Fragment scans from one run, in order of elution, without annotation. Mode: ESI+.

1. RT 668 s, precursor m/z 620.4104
mz_array <- c(133.085, 144.076, 166.091, 177.111, 188.101, 221.139, 333.188, 421.236, 613.340, 618.450, 620.409)
intensity_array <- c(3, 4, 5, 3, 2, 1, 1, 2, 2, 2, 100)

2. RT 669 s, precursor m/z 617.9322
mz_array <- c(133.085, 144.076, 177.111, 188.101, 333.187, 377.211, 421.244, 613.340, 615.441)
intensity_array <- c(100, 58, 50, 22, 27, 42, 27, 21, 23)

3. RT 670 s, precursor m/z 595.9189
mz_array <- c(133.085, 144.076, 166.090, 177.111, 178.116, 188.102, 210.118, 221.137, 222.136, 227.201, 241.215, 255.231, 269.246, 283.264, 289.159, 311.296, 333.182, 377.213, 419.224, 421.241, 441.320, 485.343, 569.315)
intensity_array <- c(100, 75, 47, 53, 22, 50, 22, 22, 17, 25, 21, 71, 49, 27, 19, 17, 24, 36, 17, 16, 17, 18, 22)

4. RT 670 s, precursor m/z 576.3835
mz_array <- c(133.085, 144.075, 166.089, 177.111, 178.116, 199.093, 210.114, 221.138, 265.164, 289.157, 331.170, 333.186, 376.201, 377.214, 421.239, 427.302, 569.313, 570.317, 574.436, 576.383)
intensity_array <- c(3, 3, 2, 3, 1, 1, 1, 1, 1, 1, 1, 1, 1, 1, 1, 1, 1, 1, 1, 100)

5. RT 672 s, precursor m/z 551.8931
mz_array <- c(133.085, 144.076, 166.089, 177.111, 188.102, 210.117, 227.199, 265.161, 333.188, 375.196, 377.217, 419.223, 421.240, 481.257, 485.345, 507.276, 525.289)
intensity_array <- c(100, 61, 28, 64, 29, 14, 17, 13, 23, 14, 37, 14, 28, 14, 14, 15, 18)

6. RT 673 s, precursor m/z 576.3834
mz_array <- c(133.085, 144.078, 177.109, 333.190, 377.208, 576.383)
intensity_array <- c(5, 6, 5, 3, 5, 100)

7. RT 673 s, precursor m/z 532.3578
mz_array <- c(133.085, 144.075, 166.091, 177.110, 377.213, 397.333, 525.291, 532.358)
intensity_array <- c(5, 2, 2, 3, 2, 2, 3, 100)

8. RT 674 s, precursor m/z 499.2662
mz_array <- c(142.938, 311.291, 419.310, 499.265)
intensity_array <- c(14, 9, 4, 100)

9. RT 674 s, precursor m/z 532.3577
mz_array <- c(133.085, 144.076, 166.090, 177.112, 188.104, 221.138, 287.144, 331.168, 333.183, 334.187, 375.189, 377.213, 421.239, 463.252, 507.280, 525.289, 526.282, 532.357)
intensity_array <- c(3, 3, 3, 3, 1, 1, 1, 1, 2, 1, 1, 2, 1, 1, 1, 3, 1, 100)

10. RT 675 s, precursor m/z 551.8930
mz_array <- c(133.084, 166.088, 177.109, 205.001, 255.230, 311.295, 377.210, 421.234, 431.265, 433.256, 525.284)
intensity_array <- c(100, 35, 81, 38, 28, 27, 27, 37, 61, 29, 28)

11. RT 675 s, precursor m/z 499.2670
mz_array <- c(142.938, 311.294, 419.309, 496.501, 497.509, 499.266)
intensity_array <- c(14, 9, 5, 3, 3, 100)

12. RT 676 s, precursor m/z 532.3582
mz_array <- c(133.085, 144.078, 166.092, 177.113, 333.182, 375.194, 377.212, 397.325, 419.221, 421.236, 481.262, 525.286, 526.290, 532.358)
intensity_array <- c(4, 3, 2, 4, 4, 2, 3, 2, 2, 2, 3, 3, 2, 100)

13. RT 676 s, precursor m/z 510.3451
mz_array <- c(133.086, 144.076, 166.088, 177.111, 188.100, 221.135, 289.162, 333.187, 377.213, 421.242, 465.260, 471.328, 481.263, 510.345)
intensity_array <- c(5, 3, 2, 4, 1, 1, 1, 1, 1, 1, 1, 1, 2, 100)

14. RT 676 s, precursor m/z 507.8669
mz_array <- c(122.063, 131.070, 133.085, 144.076, 166.090, 177.112, 221.138, 265.164, 289.160, 333.192, 375.196, 377.215, 419.220, 421.243, 437.232, 481.260, 499.362)
intensity_array <- c(20, 20, 100, 64, 79, 63, 21, 22, 32, 49, 28, 66, 21, 27, 29, 57, 20)

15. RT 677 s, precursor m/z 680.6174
mz_array <- c(99.046, 263.233, 283.262, 284.264, 307.263, 308.264, 309.279, 310.281, 311.294, 312.297, 323.254, 325.272, 381.388, 677.581, 678.604, 680.617)
intensity_array <- c(5, 10, 13, 6, 21, 7, 21, 5, 100, 20, 7, 18, 5, 5, 11, 49)

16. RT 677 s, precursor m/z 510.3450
mz_array <- c(133.086, 144.075, 166.089, 177.112, 221.138, 333.191, 377.209, 419.226, 421.243, 481.258, 510.345)
intensity_array <- c(5, 3, 2, 5, 1, 2, 2, 2, 2, 2, 100)

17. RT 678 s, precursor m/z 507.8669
mz_array <- c(133.085, 144.078, 166.086, 177.111, 188.100, 221.140, 333.189, 377.214, 421.240, 481.259, 482.271)
intensity_array <- c(100, 54, 45, 60, 32, 49, 34, 69, 37, 38, 36)

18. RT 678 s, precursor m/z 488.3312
mz_array <- c(133.085, 144.075, 166.088, 177.112, 377.210, 419.224, 421.241, 481.258, 482.262, 488.332)
intensity_array <- c(3, 3, 4, 3, 3, 2, 3, 4, 3, 100)

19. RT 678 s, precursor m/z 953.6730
mz_array <- c(177.115, 949.724, 953.674)
intensity_array <- c(1, 2, 100)

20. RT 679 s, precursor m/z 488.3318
mz_array <- c(133.085, 144.075, 166.089, 177.111, 481.268, 488.331)
intensity_array <- c(4, 4, 2, 4, 6, 100)

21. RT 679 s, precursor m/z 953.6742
mz_array <- c(133.087, 950.706, 953.674)
intensity_array <- c(4, 2, 100)

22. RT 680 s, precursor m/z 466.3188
mz_array <- c(437.230, 466.319)
intensity_array <- c(11, 100)

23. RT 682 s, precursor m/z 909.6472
mz_array <- c(909.648)
intensity_array <- c(100)

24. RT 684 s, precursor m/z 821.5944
mz_array <- c(133.085, 821.595)
intensity_array <- c(1, 100)

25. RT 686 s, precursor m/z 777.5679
mz_array <- c(777.570)
intensity_array <- c(100)

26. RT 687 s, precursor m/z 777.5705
mz_array <- c(777.475, 777.571)
intensity_array <- c(1, 100)

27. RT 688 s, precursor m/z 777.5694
mz_array <- c(184.069, 777.569)
intensity_array <- c(1, 100)

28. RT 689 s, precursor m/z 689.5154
mz_array <- c(687.497, 689.517)
intensity_array <- c(1, 100)

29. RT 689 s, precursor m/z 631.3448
mz_array <- c(511.395, 631.345)
intensity_array <- c(5, 100)

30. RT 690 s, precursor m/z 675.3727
mz_array <- c(311.293, 555.423, 675.370)
intensity_array <- c(5, 3, 100)

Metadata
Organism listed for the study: Homo sapiens
Acquired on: maXis
This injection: material: child mattress dust; health: asthma
Study: Mattress Dust
MassIVE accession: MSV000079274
